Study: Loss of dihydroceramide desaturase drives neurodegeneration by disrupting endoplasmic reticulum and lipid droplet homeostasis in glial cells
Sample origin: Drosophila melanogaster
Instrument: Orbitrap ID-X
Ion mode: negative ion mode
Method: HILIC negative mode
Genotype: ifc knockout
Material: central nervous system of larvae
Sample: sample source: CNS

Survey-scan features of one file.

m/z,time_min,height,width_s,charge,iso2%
130.051,13.54,4.6e3,43,-,-
142.041,13.54,3.1e3,21,-,-
116.934,13.54,3.0e3,33,-,-
135.945,13.54,3.0e3,23,-,-
116.959,13.54,2.0e3,18,-,-
169.098,13.54,1.8e3,35,-,-
98.025,13.57,2.4e4,27,-,-
94.993,13.57,1.2e4,13,-,-
114.936,13.57,6.4e3,48,-,-
133.041,13.57,4.0e3,73,-,-
159.031,13.57,3.6e3,15,-,-
88.988,13.57,2.4e3,8,-,-
113.024,13.57,2.4e3,87,-,-
157.087,13.57,2.4e3,12,-,-
143.108,13.57,2.1e3,8,-,-
108.020,13.60,3.5e3,35,-,-
148.051,13.60,3.2e3,15,-,-
129.056,13.60,3.2e3,10,-,-
98.967,13.60,2.9e3,25,-,-
122.025,13.60,2.7e3,12,-,-
173.494,13.63,4.5e3,31,-,-
127.051,13.63,3.1e3,8,-,-
194.868,13.63,2.2e3,8,-,-
118.009,13.63,2.1e3,35,-,-
110.025,13.67,3.4e3,41,-,-
150.056,13.67,2.1e3,23,-,-
199.170,13.67,2.1e3,139,-,-
125.024,13.67,2.0e3,50,-,-
127.897,13.67,1.9e3,46,-,-
98.024,13.70,4.4e3,12,-,-
102.056,13.70,3.9e3,29,-,-
139.051,13.70,2.8e3,12,-,-
144.020,13.70,2.3e3,43,-,-
94.993,13.73,1.2e4,10,-,-
75.009,13.73,4.7e3,29,-,-
76.970,13.73,2.9e3,21,-,-
107.050,13.73,2.2e3,16,-,-
81.046,13.73,2.1e3,23,-,-
122.025,13.73,2.0e3,8,-,-
146.036,13.73,1.9e3,16,-,-
111.056,13.76,3.4e3,16,-,-
136.051,13.76,3.3e3,12,-,-
86.025,13.76,2.8e3,12,-,-
127.051,13.76,2.8e3,8,-,-
162.031,13.76,2.4e3,16,-,-
113.034,13.80,3.4e3,116,-,-
129.019,13.80,3.3e3,41,-,-
88.988,13.80,2.7e3,12,-,-
158.950,13.80,2.2e3,12,-,-
117.019,13.83,3.6e3,29,-,-
122.036,13.83,2.0e3,16,-,-
162.067,13.83,1.9e3,54,-,-
116.959,13.83,1.9e3,15,-,-
108.020,13.86,3.0e3,13,-,-
132.057,13.86,2.4e3,25,-,-
142.041,13.86,2.3e3,27,-,-
138.935,13.86,2.0e3,37,-,-
157.087,13.86,2.0e3,14,-,-
94.993,13.89,1.7e4,10,-,-
96.960,13.89,6.2e3,23,-,-
125.900,13.89,5.2e3,33,-,-
124.040,13.89,4.4e3,12,-,-
138.031,13.89,4.1e3,21,-,-
129.056,13.89,3.3e3,19,-,-
123.056,13.89,3.1e3,8,-,-
105.046,13.89,2.5e3,17,-,-
115.051,13.89,2.4e3,35,-,-
74.994,13.93,5.6e3,21,-,-
78.959,13.93,5.1e3,37,-,-
106.041,13.93,3.7e3,10,-,-
118.041,13.93,3.5e3,18,-,-
86.025,13.93,3.2e3,12,-,-
112.004,13.93,3.0e3,10,-,-
103.015,13.93,2.9e3,50,-,-
148.051,13.93,2.6e3,19,-,-
187.098,13.93,2.5e3,116,-,-
283.259,13.93,2.5e3,19,-,-
150.989,13.93,2.5e3,21,-,-
125.024,13.93,2.2e3,19,-,-
570.849,13.96,4.0e3,102,-,-
526.885,13.96,3.6e3,108,-,-
76.970,13.96,3.0e3,10,-,-
88.988,13.96,2.6e3,21,-,-
67.030,13.96,1.9e3,21,-,-
100.040,13.99,4.3e3,23,-,-
122.025,13.99,2.9e3,21,-,-
112.040,13.99,2.8e3,10,-,-
139.051,13.99,2.6e3,18,-,-
158.950,13.99,2.3e3,10,-,-
127.015,13.99,2.2e3,37,-,-
374.879,14.02,7.1e3,64,-,-
93.019,14.02,6.2e3,25,-,-
157.123,14.02,4.3e3,12,-,-
116.025,14.02,3.8e3,27,-,-
162.982,14.02,3.2e3,25,-,-
157.949,14.02,2.7e3,41,-,-
107.050,14.02,2.6e3,17,-,-
141.030,14.02,2.6e3,17,-,-
157.087,14.02,2.6e3,15,-,-
216.922,14.02,2.5e3,27,-,-
143.108,14.02,1.8e3,27,-,-
98.025,14.06,2.4e4,25,-,-
234.936,14.06,2.0e4,120,-,-
112.004,14.06,3.9e3,25,-,-
96.009,14.06,3.8e3,23,-,-
111.056,14.06,3.5e3,14,-,-
123.056,14.06,2.9e3,8,-,-
155.046,14.06,2.6e3,17,-,-
143.071,14.06,2.0e3,21,-,-
147.030,14.06,2.0e3,47,-,-
158.082,14.06,1.9e3,75,-,-
144.066,14.06,1.9e3,23,-,-
124.040,14.09,4.8e3,17,-,-
102.056,14.09,4.1e3,35,-,-
164.072,14.09,3.8e3,14,-,-
176.961,14.09,3.6e3,83,-,-
191.020,14.09,3.0e3,96,-,-
115.040,14.09,2.9e3,14,-,-
93.035,14.09,2.5e3,19,-,-
160.025,14.09,1.9e3,35,-,-
108.045,14.09,1.8e3,27,-,-
234.932,14.09,1.8e3,91,-,-
94.993,14.12,2.2e4,14,-,-
139.051,14.12,2.7e3,31,-,-
158.036,14.12,2.3e3,27,-,-
150.056,14.12,2.3e3,33,-,-
154.026,14.12,2.3e3,12,-,-
200.953,14.12,2.2e3,75,-,-
113.024,14.12,2.1e3,15,-,-
173.494,14.15,4.7e3,42,-,-
125.036,14.18,3.5e3,25,-,-
127.051,14.18,3.4e3,50,-,-
114.936,14.18,3.2e3,8,-,-
131.035,14.18,2.3e3,29,-,-
67.030,14.18,2.3e3,14,-,-
120.057,14.22,2.6e3,17,-,-
122.024,14.22,1.8e3,8,-,-
100.986,14.25,1.7e4,14,-,-
194.906,14.25,8.0e3,8,-,-
74.994,14.25,6.1e3,37,-,-
106.041,14.25,3.5e3,15,-,-
117.929,14.25,2.8e3,12,-,-
166.957,14.25,2.7e3,27,-,-
125.024,14.25,2.2e3,8,-,-
165.030,14.25,2.0e3,23,-,-
88.988,14.25,2.0e3,12,-,-
142.051,14.28,5.3e3,85,-,-
124.040,14.28,4.3e3,10,-,-
125.900,14.28,4.1e3,35,-,-
111.056,14.28,3.8e3,8,-,-
137.035,14.28,3.7e3,29,-,-
159.031,14.28,3.3e3,25,-,-
118.041,14.28,2.8e3,15,-,-
107.934,14.28,2.6e3,12,-,-
113.036,14.31,1.9e4,35,-,-
96.960,14.31,4.3e3,17,-,-
88.004,14.31,4.1e3,42,-,-
123.056,14.31,3.4e3,21,-,-
85.029,14.31,2.9e3,14,-,-
78.958,14.35,4.2e3,19,-,-
129.056,14.35,3.4e3,19,-,-
76.970,14.35,3.4e3,25,-,-
110.025,14.35,3.3e3,21,-,-
162.982,14.35,3.0e3,21,-,-
150.989,14.35,2.9e3,37,-,-
99.019,14.38,7.5e3,10,-,-
102.020,14.38,4.9e3,83,-,-
98.967,14.38,3.0e3,23,-,-
94.030,14.38,2.9e3,10,-,-
155.046,14.38,2.4e3,23,-,-
135.056,14.38,2.3e3,31,-,-
73.029,14.38,2.3e3,19,-,-
127.015,14.41,2.3e3,8,-,-
105.046,14.41,2.1e3,15,-,-
142.041,14.41,2.1e3,27,-,-
185.082,14.41,2.0e3,14,-,-
108.045,14.41,1.9e3,23,-,-
100.986,14.44,1.8e4,19,-,-
112.984,14.44,5.5e3,41,-,-
118.009,14.44,2.9e3,39,-,-
67.030,14.44,1.9e3,19,-,-
144.066,14.44,1.9e3,21,-,-
116.959,14.44,1.9e3,41,-,-
88.988,14.44,1.8e3,21,-,-
114.936,14.47,3.9e3,17,-,-
107.934,14.47,2.9e3,10,-,-
94.030,14.47,2.8e3,17,-,-
122.025,14.47,2.7e3,15,-,-
115.051,14.47,2.3e3,25,-,-
125.024,14.47,2.2e3,48,-,-
157.087,14.47,2.1e3,33,-,-
106.041,14.51,4.1e3,33,-,-
141.030,14.51,3.0e3,21,-,-
151.051,14.51,2.3e3,39,-,-
143.108,14.51,2.0e3,33,-,-
162.067,14.51,1.9e3,44,-,-
154.960,14.51,1.8e3,12,-,-
98.025,14.54,2.5e4,29,-,-
133.041,14.54,3.9e3,14,-,-
136.040,14.54,3.7e3,21,-,-
136.051,14.54,3.4e3,25,-,-
76.970,14.54,3.2e3,10,-,-
129.019,14.54,2.9e3,25,-,-
144.020,14.54,2.4e3,14,-,-
135.056,14.54,2.0e3,35,-,-
113.024,14.54,2.0e3,27,-,-
107.025,14.57,4.2e3,72,-,-
87.045,14.57,3.7e3,35,-,-
125.036,14.57,3.7e3,19,-,-
148.052,14.57,3.2e3,41,-,-
98.967,14.57,2.9e3,12,-,-
283.259,14.57,2.5e3,10,-,-
150.056,14.57,2.5e3,39,-,-
162.031,14.57,2.4e3,48,-,-
116.934,14.57,2.2e3,35,-,-
107.050,14.57,2.2e3,12,-,-
93.019,14.60,5.8e3,35,-,-
95.980,14.60,5.1e3,108,-,-
173.495,14.60,4.7e3,35,-,-
117.019,14.60,4.5e3,35,-,-
130.051,14.60,4.2e3,31,-,-
164.072,14.60,3.9e3,31,-,-
122.025,14.60,2.4e3,8,-,-
146.036,14.60,1.9e3,46,-,-
125.899,14.63,4.3e3,79,-,-
96.009,14.63,3.5e3,21,-,-
162.982,14.63,3.0e3,14,-,-
131.035,14.63,2.7e3,56,-,-
93.035,14.63,2.5e3,33,-,-
146.025,14.63,2.2e3,41,-,-
122.036,14.63,2.0e3,54,-,-
185.082,14.63,2.0e3,56,-,-
127.015,14.67,2.8e3,25,-,-
105.046,14.67,2.7e3,25,-,-
136.051,14.70,3.4e3,8,-,-
158.036,14.70,3.0e3,41,-,-
139.051,14.70,2.5e3,17,-,-
154.026,14.70,2.3e3,66,-,-
154.942,14.70,2.1e3,19,-,-
110.036,14.70,1.9e3,62,-,-
68.014,14.73,1.6e4,58,-,-
100.040,14.73,4.7e3,35,-,-
96.960,14.73,4.2e3,21,-,-
122.025,14.73,3.0e3,10,-,-
118.009,14.73,3.0e3,33,-,-
170.036,14.73,1.8e3,64,-,-
165.067,14.73,1.8e3,69,-,-
134.047,14.76,9.4e3,10,-,-
111.020,14.76,5.7e3,42,-,-
137.035,14.76,3.7e3,10,-,-
129.056,14.76,3.5e3,19,-,-
154.960,14.76,2.4e3,19,-,-
172.063,14.80,3.3e3,69,-,-
76.970,14.83,3.2e3,14,-,-
129.019,14.86,2.4e3,23,-,-
115.051,14.86,2.3e3,23,-,-
98.025,14.89,2.5e4,17,-,-
113.036,14.89,1.9e4,31,-,-
116.927,14.89,8.7e3,8,1,-
98.024,14.89,5.0e3,10,-,-
99.926,14.89,3.8e3,10,-,-
94.030,14.89,3.5e3,14,-,-
144.020,14.89,3.0e3,37,-,-
155.046,14.89,2.7e3,48,-,-
134.036,14.89,2.1e3,56,-,-
81.046,14.89,2.0e3,37,-,-
73.029,14.89,1.9e3,27,-,-
91.030,14.92,2.0e4,33,-,-
82.030,14.92,1.8e4,54,-,-
138.031,14.92,5.2e3,39,-,-
117.019,14.92,4.3e3,25,-,-
159.031,14.92,4.2e3,29,-,-
129.056,14.92,3.8e3,23,-,-
108.020,14.92,2.9e3,29,-,-
122.036,14.92,2.6e3,33,-,-
120.057,14.92,2.6e3,8,-,-
132.057,14.92,2.4e3,50,-,-
122.025,14.92,2.4e3,21,-,-
283.259,14.92,2.4e3,37,-,-
108.045,14.92,2.3e3,13,-,-
94.001,14.92,2.0e3,58,-,-
93.019,14.96,6.2e3,10,-,-
142.051,14.96,5.5e3,31,-,-
111.056,14.96,4.3e3,35,-,-
144.057,14.96,2.7e3,21,-,-
127.897,14.96,1.8e3,29,-,-
76.970,14.99,3.9e3,10,-,-
127.051,14.99,3.5e3,23,-,-
78.959,14.99,3.4e3,13,-,-
171.103,14.99,3.3e3,112,-,-
120.972,14.99,2.8e3,81,-,-
74.991,14.99,2.7e3,48,-,-
143.071,14.99,1.9e3,29,-,-
96.045,14.99,1.9e3,15,-,-
107.025,15.02,4.2e3,12,-,-
103.015,15.02,4.1e3,69,-,-
173.493,15.02,4.1e3,46,-,-
133.041,15.02,3.9e3,29,-,-
123.056,15.02,2.8e3,8,-,-
139.051,15.02,2.5e3,13,-,-
157.052,15.05,1.1e4,77,-,-
154.942,15.05,3.3e3,29,-,-
162.067,15.05,2.0e3,52,-,-
102.056,15.08,4.2e3,19,-,-
148.051,15.08,3.0e3,23,-,-
136.051,15.08,3.0e3,23,-,-
166.957,15.08,2.8e3,46,-,-
105.046,15.08,2.4e3,10,-,-
113.024,15.08,2.3e3,29,-,-
143.035,15.12,3.1e3,27,-,-
194.869,15.12,2.9e3,23,-,-
139.051,15.12,2.4e3,8,-,-
158.082,15.12,2.3e3,60,-,-
127.015,15.12,2.1e3,17,-,-
94.001,15.12,2.0e3,21,-,-
153.030,15.12,1.9e3,81,-,-
83.024,15.15,7.0e3,12,-,-
97.040,15.15,5.9e3,10,-,-
132.020,15.15,5.6e3,73,-,-
117.019,15.15,3.9e3,8,-,-
136.040,15.15,3.8e3,33,-,-
78.959,15.15,3.6e3,8,-,-
98.967,15.15,3.1e3,12,-,-
108.045,15.15,2.2e3,15,-,-
67.030,15.15,2.2e3,29,-,-
143.108,15.15,2.0e3,12,-,-
154.960,15.15,1.9e3,17,-,-
73.029,15.15,1.9e3,23,-,-
101.035,15.15,1.9e3,17,-,-
101.061,15.15,1.8e3,60,-,-
93.019,15.18,6.0e3,17,-,-
137.035,15.18,4.5e3,37,-,-
96.960,15.18,4.3e3,48,-,-
141.030,15.18,3.0e3,13,-,-
129.019,15.18,2.8e3,17,-,-
150.989,15.18,2.8e3,33,-,-
158.036,15.18,2.6e3,10,-,-
118.009,15.18,2.2e3,17,-,-
124.040,15.21,5.3e3,64,-,-
127.897,15.21,2.0e3,42,-,-
100.040,15.25,4.4e3,25,-,-
117.019,15.25,4.2e3,35,-,-
115.051,15.25,2.3e3,13,-,-
135.056,15.25,1.8e3,42,-,-
111.020,15.28,5.4e3,39,-,-
154.959,15.28,2.0e3,8,-,-
101.036,15.28,2.0e3,19,-,-
102.020,15.31,5.0e3,31,-,-
78.959,15.31,3.8e3,17,-,-
76.970,15.31,3.8e3,17,-,-
85.029,15.31,3.4e3,35,-,-
96.009,15.31,3.3e3,15,-,-
166.957,15.31,2.6e3,12,-,-
113.024,15.31,2.2e3,35,-,-
129.030,15.31,1.9e3,37,-,-
129.039,15.31,1.9e3,39,-,-
99.019,15.34,9.1e3,17,-,-
112.040,15.34,3.6e3,23,-,-
94.030,15.34,3.6e3,29,-,-
118.041,15.34,3.5e3,39,-,-
148.051,15.34,2.8e3,12,-,-
88.988,15.34,2.0e3,8,-,-
114.936,15.37,7.1e3,62,-,-
74.994,15.37,6.1e3,48,-,-
123.056,15.37,3.0e3,12,-,-
93.035,15.37,2.7e3,12,-,-
116.934,15.37,2.5e3,8,-,-
142.041,15.37,2.5e3,48,-,-
151.051,15.37,2.0e3,31,-,-
116.959,15.37,1.9e3,31,-,-
156.057,15.37,1.9e3,56,-,-
154.959,15.37,1.8e3,8,-,-
114.056,15.41,5.5e3,46,-,-
125.036,15.41,3.7e3,39,-,-
115.040,15.41,3.5e3,23,-,-
127.051,15.41,3.3e3,12,-,-
122.025,15.41,2.7e3,21,-,-
108.045,15.41,2.3e3,10,-,-
150.056,15.41,2.3e3,42,-,-
164.072,15.44,3.8e3,23,-,-
144.020,15.44,2.8e3,12,-,-
143.108,15.44,2.2e3,31,-,-
99.019,15.47,8.6e3,39,-,-
194.906,15.47,4.0e3,12,-,-
116.025,15.47,4.0e3,67,-,-
157.123,15.47,3.9e3,25,-,-
86.025,15.47,3.6e3,13,-,-
71.014,15.47,2.2e3,19,-,-
93.019,15.50,6.3e3,17,-,-
129.056,15.50,3.9e3,27,-,-
96.009,15.50,3.7e3,10,-,-
110.025,15.50,3.6e3,23,-,-
148.051,15.50,3.4e3,13,-,-
108.020,15.50,3.3e3,23,-,-
94.030,15.50,3.0e3,10,-,-
150.989,15.50,2.8e3,13,-,-
139.051,15.50,2.6e3,23,-,-
175.960,15.50,1.9e3,13,-,-
146.025,15.50,1.8e3,25,-,-
105.046,15.53,3.4e3,31,-,-
